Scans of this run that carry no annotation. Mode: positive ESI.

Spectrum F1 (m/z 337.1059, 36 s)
m/z	相対強度
337.1075	100
132.1030	10
262.9794	5
87.0375	4
141.0873	4
175.0117	4
186.0842	4
271.0477	4
221.0720	4
316.9843	4
257.0572	4
114.9850	3
149.0601	3
209.0151	3
117.0540	3
159.0240	3
86.0938	3
146.9956	3
204.0481	3
269.0916	3
119.0013	3
251.0540	3
265.0595	3
126.0904	3
158.0886	3
84.0800	3
158.9765	2
144.9837	2

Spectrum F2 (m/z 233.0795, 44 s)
m/z	相対強度
233.0808	100
84.9607	56
190.9653	24
162.9713	17
84.0428	13
192.0026	11
163.0257	10
146.9953	9
113.9624	9
133.9645	8
120.9818	8
87.1008	8
126.9586	8
149.0127	8
185.0358	8
136.9920	7
203.0558	7
181.0211	7
88.0400	7
114.0393	7
171.0551	7
116.9984	6
208.9691	6
127.0774	6
174.9890	6
217.0637	6
118.9436	6
125.9833	6

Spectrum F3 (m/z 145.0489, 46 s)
m/z	相対強度
84.9598	100
86.0578	47
99.0460	20
126.0614	20
108.0410	17
82.0648	15
101.0617	15
98.0978	13
126.9913	13
100.0769	11
98.0575	10
119.0493	10

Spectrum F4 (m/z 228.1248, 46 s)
m/z	相対強度
149.0592	100
105.0338	90
167.0718	32
150.0634	21
177.0534	12
197.0146	12
113.0348	11
219.0254	10
100.0831	8
109.0350	8
142.0903	8
211.0888	8
161.9624	8
162.0907	8
94.9835	8
133.0940	7
152.0605	7
209.1568	7
182.9646	7
123.0762	6
188.9930	6
114.0681	6
160.0369	6
116.9838	6
194.0381	6
127.9868	5
96.0074	5
118.0853	5

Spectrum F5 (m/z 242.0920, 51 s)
m/z	相対強度
168.0549	100
159.0507	74
95.0483	66
85.0642	66
223.0508	41
187.0266	33
197.0099	24
169.0542	23
205.0396	23
121.0349	22
131.0163	22
112.0274	21
159.9676	21
126.9669	18
140.0317	17
128.1080	17
179.0579	16
177.0617	15
113.9625	15
105.0330	14
120.0313	14
115.0328	14
160.0557	14
113.0623	14
173.0142	14
106.0185	13
112.9565	13
169.0206	13

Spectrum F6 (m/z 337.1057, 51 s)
m/z	相対強度
337.1050	100
223.0500	14
317.0923	13
159.0336	7
169.0165	7
278.9879	6
259.0509	6
318.0922	6
121.9616	5
251.0439	5
129.1064	5
158.9993	5
249.0720	5
168.9964	5
130.9629	5
183.0597	4
243.1589	4
279.0369	4
277.0036	4
86.0951	4
177.0428	4
187.0319	4
112.9460	4
232.0604	4
141.0276	4
242.9931	4
288.0369	4
289.0910	4

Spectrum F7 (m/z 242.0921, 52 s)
m/z	相対強度
168.0551	100
159.0508	29
85.0658	26
95.0481	20
223.0518	18
121.0331	15
205.0378	13
140.0242	11
113.0605	11
112.0287	7
161.0497	6
141.0245	6
189.0390	6
223.0227	5
147.0306	5
150.0471	5
86.0710	4

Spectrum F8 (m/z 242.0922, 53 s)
m/z	相対強度
168.0562	100
159.0500	54
223.0475	23
95.0484	22
85.0646	20
121.0337	16
187.0281	12
131.0721	8
141.0226	8
177.0566	8
159.9725	7
112.9543	6
112.0291	6
205.0398	5
86.0674	5
178.0524	5
105.0368	4
99.0067	4
184.1177	4
191.0601	4
120.0226	4
148.0366	4

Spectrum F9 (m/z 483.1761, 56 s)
m/z	相対強度
335.1037	100
317.0930	96
205.0403	78
169.0181	44
187.0280	37
337.1057	32
223.0511	31
112.9545	29
279.0437	22
336.1073	21
318.0994	19
177.0054	15
261.0276	15
353.1128	14
261.0680	12
170.0229	11
299.0815	11
148.9743	10
339.0952	9
123.0123	9
177.0442	8
130.9661	8
244.0261	8
241.0617	8
338.1091	8
270.0619	7
151.0061	7
133.0178	7

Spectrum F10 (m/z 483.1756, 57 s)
m/z	相対強度
335.1031	100
317.0908	74
205.0390	43
187.0313	34
337.1041	32
223.0525	20
169.0169	19
336.1071	15
353.1183	11
166.0890	11
261.0604	10
120.0801	10
112.9536	9
299.0875	8
318.0961	8
259.0543	7
159.0363	7
261.0315	6
170.0197	6
141.0172	6
279.0345	6
110.9747	5
243.0245	5
148.9734	5
338.1082	5
86.9749	4
189.0300	4

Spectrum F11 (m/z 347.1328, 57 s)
m/z	相対強度
167.0320	100
171.0638	55
185.0425	23
123.0421	18
199.0595	18
172.0630	7
120.0815	6
177.0637	6
156.9959	5
306.0764	5
203.0544	5
173.0098	4
173.0685	4
210.9598	4
164.8662	4
134.0936	4
216.0093	4

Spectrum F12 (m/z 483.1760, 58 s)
m/z	相対強度
335.1031	100
317.0918	84
337.1053	42
205.0392	41
187.0265	39
169.0183	35
223.0513	32
120.0811	17
336.1089	16
166.0894	15
112.9552	15
259.0500	10
261.0324	10
318.0965	10
159.0335	9
279.0389	9
299.0752	9
130.9646	8
353.1180	8
177.0061	7
261.0762	7
270.0721	6
167.0895	6
121.0825	6
271.0670	6
143.0010	5
224.0529	5
243.0196	4

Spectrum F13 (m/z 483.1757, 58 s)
m/z	相対強度
335.1031	100
317.0898	77
166.0879	40
187.0259	31
205.0403	26
169.0164	25
120.0812	21
336.1048	20
223.0495	19
337.1012	19
318.0962	10
261.0323	10
112.9550	10
270.0731	9
299.0818	7
354.1167	6
279.0361	6
159.0330	6
353.1299	5
133.0148	5
333.0630	5
326.0955	5

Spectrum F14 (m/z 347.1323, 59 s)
m/z	相対強度
167.0319	100
171.0635	89
185.0419	45
199.0614	27
123.0423	14
166.0880	10
172.0671	9
168.0357	8
145.0502	6
170.1449	5
199.0947	5
171.0385	4
252.9860	4
111.8506	4
188.0017	4
228.1293	4
198.0630	4
260.0006	4

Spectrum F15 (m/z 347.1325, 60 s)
m/z	相対強度
167.0316	100
171.0633	83
185.0428	54
199.0598	22
123.0437	20
205.0425	9
85.0657	8
172.0668	8
123.0239	7
167.0058	7
197.0802	7
244.0113	7
157.0454	6
90.9466	6
221.0259	6
184.9965	5
209.0937	5
153.0359	5
183.0934	5
277.1747	5
106.0327	5
144.9608	5
148.9864	5
171.0347	5
188.0201	5
190.0523	5
118.9795	5
125.0416	5

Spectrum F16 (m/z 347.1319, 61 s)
m/z	相対強度
167.0316	100
171.0646	65
185.0428	37
123.0422	20
199.0563	17
168.0337	14
172.0665	8
221.0146	7
145.0494	6
241.0447	5
105.0294	5
197.1309	5
211.0363	5
318.0732	5
144.9773	4
157.9790	4

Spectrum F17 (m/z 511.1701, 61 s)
m/z	相対強度
335.1077	100
331.0771	75
317.0875	66
166.0869	57
205.0376	47
349.0808	40
120.0817	38
313.0698	27
169.0184	22
337.1069	22
201.0079	22
291.0220	20
223.0457	20
363.0985	17
187.0287	17
157.0193	15
222.0370	12
241.0390	12
367.0810	12
304.0440	12
338.1230	11
112.9570	10
121.0864	10
226.0237	10
141.0208	9
201.9883	9
215.0279	9
182.9941	9

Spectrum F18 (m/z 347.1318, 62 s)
m/z	相対強度
171.0638	100
167.0320	80
185.0419	36
199.0585	22
123.0416	8
172.0672	8
205.0361	6
168.0354	6
291.0504	4
157.0457	4
197.0718	4

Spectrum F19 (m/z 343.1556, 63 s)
m/z	相対強度
166.0880	100
120.0798	61
163.0757	51
105.0328	24
121.0843	9
164.0795	7
167.0896	5
145.0508	4

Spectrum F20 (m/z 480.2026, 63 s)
m/z	相対強度
120.0809	100
166.0876	66
317.0922	11
121.0851	11
187.0256	10
205.0358	9
335.1085	7
149.0590	6
275.0528	5
227.0941	5
167.0978	5
169.0152	4
193.9921	4
93.0706	4
199.9821	4

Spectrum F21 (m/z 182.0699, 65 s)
m/z	相対強度
159.9680	100
141.9594	86
182.0665	56
97.9686	55
112.9548	38
113.9638	35
131.9739	28
167.0480	22
152.0090	17
140.0513	15
149.0105	13
114.9652	12
106.9441	12
163.9463	12
163.0272	11
146.9791	11
165.0365	11
96.0818	10
107.9508	10
110.0557	10
119.0025	10
165.0526	10
145.0186	9
150.0536	9
171.0204	9
85.9308	8
165.0978	8
179.0186	7

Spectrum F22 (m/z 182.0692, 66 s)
m/z	相対強度
159.9695	100
182.0679	95
141.9587	84
113.9633	74
90.9484	30
97.9680	28
130.9660	25
131.9738	21
84.9592	21
99.9484	15
102.9459	12
154.0785	12
160.9781	11
153.1464	11
165.0867	11
162.9759	11
127.0927	10
74.9781	10
115.9821	10
126.0225	10
83.0878	9
148.0957	9
149.0465	9
157.9795	9
155.0768	9
155.0571	8
88.9292	8
117.9588	8

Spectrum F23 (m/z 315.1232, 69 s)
m/z	相対強度
149.0606	100
105.0333	41
120.0802	11
150.0623	7
166.0858	6

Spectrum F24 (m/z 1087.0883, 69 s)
m/z	相対強度
922.0098	100
166.0862	17
923.0131	16
321.9289	9
120.0808	5
247.9333	5
677.9730	5
229.9211	4

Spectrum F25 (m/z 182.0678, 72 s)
m/z	相対強度
159.9688	100
97.9685	48
131.9742	43
177.9807	34
113.9612	32
90.9460	32
141.9594	28
165.0434	24
141.9353	20
137.1292	18
139.0349	17
100.9905	16
114.9370	15
106.9426	14
120.9165	14
167.0502	13
95.9751	12
105.0340	12
89.9390	12
116.9614	11
125.9617	11
142.9651	11
155.0730	11
175.9877	11
118.9999	10
142.0488	10
99.9491	10
84.9464	10

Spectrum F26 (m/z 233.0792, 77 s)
m/z	相対強度
233.0806	100
84.9596	24
162.9717	14
145.9615	8
144.9602	7
208.9709	7
164.9870	7
125.9884	7
194.0257	6
100.9688	6
86.9739	6
111.0454	6
165.1298	6
183.0166	6
187.1429	5
132.9518	5
190.9599	5
215.1307	5
100.0716	4
116.9636	4
165.9991	4
204.0243	4
146.9943	4
132.1009	4
176.0592	4
186.0183	4
220.8874	4
86.0990	4

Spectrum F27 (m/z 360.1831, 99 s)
m/z	相対強度
163.0743	100
105.0346	84
164.0792	12
345.2675	9
233.0674	8
162.8621	7
219.0789	7
130.0661	7
131.0016	7
244.0236	7
100.0475	6
149.0949	6
278.0923	6
298.8624	6
128.8954	6
244.1691	6
175.0259	5
276.7925	4
286.0907	4
197.0789	4

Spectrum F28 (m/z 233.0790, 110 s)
m/z	相対強度
233.0801	100
84.9595	21
125.9851	14
193.0028	14
190.9682	11
145.0177	10
147.0001	9
189.0069	9
205.0359	7
181.0379	7
207.0140	7
229.9249	7
143.9984	7
162.0055	6
163.0134	6
113.9691	6
160.9815	6
209.9853	6
114.0560	6
187.0320	6
77.0398	6
105.0289	6
157.0471	5
102.9744	5
87.0431	5
175.1523	5
129.1040	5
151.0739	5

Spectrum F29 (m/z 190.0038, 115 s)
m/z	相対強度
84.9593	100
144.0003	38
163.0278	18
130.9696	15
162.9718	15
160.9787	13
95.0480	12
125.9855	12
118.9811	12
126.1019	12
145.0515	11
145.0215	10
97.0587	9
128.9628	8
140.9842	8
104.0792	8
151.0227	8
121.0793	7
181.0335	7
90.9027	6
101.0586	6
144.9594	5

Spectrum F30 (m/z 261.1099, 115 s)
m/z	相対強度
261.1079	100
214.1450	52
138.0944	36
242.1433	34
143.0018	25
161.0165	20
95.0835	18
117.0572	18
230.0479	18
207.0257	18
159.9702	17
169.0393	16
95.0462	15
224.8717	15
205.0358	15
120.9594	15
220.0082	15
128.9891	14
183.0994	14
198.1098	14
140.0279	14
198.0382	14
238.9172	14
144.9932	13
191.0238	13
111.0693	13
136.9538	12
165.0013	12

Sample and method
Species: Homo sapiens
Instrument: maXis
Preparation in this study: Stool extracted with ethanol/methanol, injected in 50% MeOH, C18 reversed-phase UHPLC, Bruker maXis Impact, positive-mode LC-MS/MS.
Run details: extract: ethanol extraction; material: stool; recent antibiotic use: <1 month; clinical group: rotavirus vaccine responder
Title: CMI - UVA Fecal Metabolomics 10.11.2018
